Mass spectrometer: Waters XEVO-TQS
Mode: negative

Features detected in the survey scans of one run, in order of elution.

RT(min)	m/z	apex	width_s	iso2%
2.83	141.353	5.9e6	58	-
2.83	179.382	5.1e6	126	-
2.83	125.348	4.2e6	58	-
2.83	146.795	3.4e6	58	-
2.83	223.172	3.4e6	24	-
2.83	256.462	3.3e6	76	-
2.83	298.650	3.1e6	45	-
2.83	253.133	3.0e6	47	-
2.83	298.586	2.6e6	37	-
2.83	326.241	2.6e6	76	-
2.87	116.512	8.3e6	34	-
2.87	178.550	8.2e6	63	-
2.87	150.765	7.1e6	84	-
2.87	312.350	2.7e6	82	-
2.87	147.179	2.6e6	24	-
2.87	365.035	2.0e6	21	-
2.87	364.715	2.0e6	34	-
2.92	214.914	8.6e6	42	-
2.92	450.045	6.7e6	40	-
2.92	151.149	5.5e6	121	-
2.92	201.150	4.2e6	50	-
2.92	178.486	4.1e6	76	-
2.92	150.509	3.7e6	71	-
2.92	178.422	1.9e6	24	-
2.96	126.116	8.6e6	55	-
2.96	214.466	7.6e6	50	-
2.96	126.180	7.1e6	58	-
2.96	124.195	6.5e6	55	-
2.96	150.701	5.9e6	82	-
2.96	217.411	4.4e6	40	-
2.96	200.701	4.4e6	32	-
2.96	124.259	4.4e6	53	-
2.96	146.667	4.0e6	42	-
2.96	140.393	3.8e6	45	-
2.96	201.022	3.5e6	58	-
2.96	298.906	3.0e6	47	-
2.96	364.971	2.2e6	24	-
3.01	212.545	6.1e6	45	-
3.05	214.594	9.3e6	42	-
3.05	214.658	9.0e6	42	-
3.05	214.850	8.9e6	42	-
3.05	214.402	6.3e6	42	-
3.05	200.829	4.3e6	61	-
3.05	216.322	3.8e6	45	-
3.05	310.493	3.6e6	50	-
3.05	217.795	2.6e6	24	-
3.05	218.051	2.5e6	18	-
3.05	380.911	2.1e6	13	-
3.05	364.843	2.0e6	29	-
3.09	214.978	8.3e6	50	-
3.09	212.609	7.1e6	45	-
3.09	200.958	6.7e6	16	-
3.09	214.338	5.6e6	42	-
3.09	201.086	4.7e6	55	-
3.09	146.475	2.0e6	53	-
3.09	304.860	1.9e6	32	-
3.14	216.386	7.5e6	42	-
3.14	213.121	6.6e6	29	-
3.14	217.475	3.4e6	40	-
3.14	451.006	3.0e6	76	-
3.18	212.801	1.0e7	42	-
3.18	212.929	9.7e6	40	-
3.18	214.530	8.8e6	50	-
3.18	212.673	8.7e6	45	-
3.18	217.347	6.7e6	45	-
3.18	126.244	6.5e6	16	-
3.18	212.481	6.0e6	42	-
3.18	299.034	3.0e6	42	-
3.18	214.210	2.7e6	42	-
3.18	207.552	2.4e6	18	-
3.18	127.460	1.9e6	26	-
3.18	134.759	1.9e6	29	-
3.18	336.932	1.9e6	13	-
3.18	337.060	1.7e6	42	-
3.23	212.737	8.2e6	45	-
3.23	213.057	6.6e6	53	-
3.23	123.427	6.5e6	58	-
3.23	212.417	6.0e6	42	-
3.23	212.353	5.1e6	42	-
3.23	311.710	2.4e6	55	-
3.23	135.015	2.2e6	16	-
3.23	156.847	1.6e6	16	-
3.27	128.101	8.4e6	16	-
3.27	128.037	7.4e6	8	-
3.27	127.909	7.4e6	16	-
3.27	127.717	7.2e6	18	-
3.27	127.781	6.1e6	13	-
3.27	127.845	5.8e6	8	-
3.27	127.588	4.9e6	8	-
3.27	127.973	4.2e6	21	-
3.27	127.652	4.1e6	8	-
3.27	207.872	3.3e6	37	-
3.27	61.515	3.2e6	42	-
3.27	215.234	3.1e6	34	-
3.27	478.787	2.7e6	82	-
3.27	127.524	2.5e6	40	-
3.27	62.283	2.3e6	47	-
3.27	224.069	2.2e6	40	-
3.31	450.237	7.7e6	34	-
3.31	62.091	6.0e6	24	-
3.31	62.155	5.9e6	21	-
3.31	62.027	5.2e6	61	-
3.31	61.771	4.9e6	34	-
3.31	61.963	4.9e6	42	-
3.31	478.467	4.9e6	82	-
3.31	449.725	4.8e6	42	-
3.31	284.374	4.8e6	47	-
3.31	61.835	4.5e6	87	-
3.31	61.643	4.2e6	24	-
3.31	62.219	3.9e6	37	-
3.31	134.695	3.3e6	16	-
3.31	134.951	3.0e6	26	-
3.31	296.602	2.7e6	66	-
3.31	134.887	2.5e6	21	-
3.31	449.597	2.2e6	32	-
3.31	269.138	1.9e6	32	-
3.31	137.064	1.9e6	21	-
3.31	61.451	1.8e6	29	-
3.36	284.118	8.3e6	21	-
3.36	478.083	6.0e6	40	-
3.36	338.661	5.3e6	47	-
3.36	478.275	4.9e6	74	-
3.36	297.050	4.4e6	76	-
3.36	478.531	3.9e6	50	-
3.36	297.306	3.5e6	50	-
3.36	325.601	3.5e6	37	-
3.36	296.666	3.0e6	113	-
3.36	311.582	3.0e6	79	-
3.36	326.369	2.7e6	45	-
3.36	281.109	2.6e6	29	-
3.36	339.813	2.2e6	40	-
3.36	297.434	1.7e6	40	-
3.36	94.872	1.5e6	21	-
3.36	280.981	1.4e6	26	-
3.40	310.813	8.8e6	87	-
3.40	450.109	7.5e6	87	-
3.40	254.606	7.5e6	42	-
3.40	283.734	7.0e6	47	-
3.40	450.622	5.8e6	26	-
3.40	338.725	5.5e6	32	-
3.40	284.310	5.2e6	84	-
3.40	283.926	4.4e6	97	-
3.40	325.985	3.2e6	29	-
3.40	451.390	2.7e6	66	-
3.40	312.286	2.7e6	82	-
3.40	326.305	2.6e6	42	-
3.40	339.557	2.6e6	53	-
3.40	326.177	2.6e6	53	-
3.40	478.851	2.1e6	29	-
3.40	479.107	2.0e6	69	-
3.40	451.518	1.9e6	32	-
3.40	340.389	1.7e6	32	-
3.40	303.579	1.7e6	26	-
3.40	268.754	1.5e6	24	-
3.40	340.197	1.5e6	13	-
3.45	339.045	7.6e6	26	-
3.45	449.981	6.9e6	97	-
3.45	449.917	6.8e6	29	-
3.45	338.917	6.6e6	29	-
3.45	339.173	6.6e6	90	-
3.45	283.798	6.2e6	32	-
3.45	449.853	5.5e6	92	-
3.45	478.211	5.3e6	32	-
3.45	284.438	5.0e6	45	-
3.45	338.789	5.0e6	45	-
3.45	296.794	4.8e6	29	-
3.45	256.270	4.6e6	42	-
3.45	254.542	3.7e6	24	-
3.45	61.707	3.6e6	50	-
3.45	121.378	3.4e6	16	-
3.45	312.222	3.3e6	76	-
3.45	311.902	3.0e6	55	-
3.45	479.171	2.6e6	45	-
3.45	479.043	2.4e6	34	-
3.45	325.921	2.4e6	84	-
3.45	479.363	2.1e6	32	-
3.45	312.478	2.1e6	45	-
3.45	134.503	2.0e6	18	-
3.45	119.137	2.0e6	18	-
3.45	222.084	2.0e6	34	-
3.45	312.926	1.7e6	21	-
3.49	120.994	8.6e6	13	-
3.49	120.930	7.9e6	18	-
3.49	283.670	7.3e6	82	-
3.49	121.186	7.3e6	18	-
3.49	338.981	6.6e6	95	-
3.49	339.301	6.2e6	92	-
3.49	120.866	5.8e6	21	-
3.49	478.019	5.7e6	45	-
3.49	120.802	5.7e6	18	-
3.49	284.054	5.6e6	37	-
3.49	326.049	4.2e6	21	-
3.49	283.990	4.1e6	90	-
3.49	256.014	3.8e6	47	-
3.49	451.454	3.6e6	24	-
3.49	477.827	3.3e6	103	-
3.49	451.326	3.2e6	82	-
3.49	449.661	3.1e6	29	-
3.49	325.857	3.1e6	42	-
3.49	296.730	3.0e6	111	-
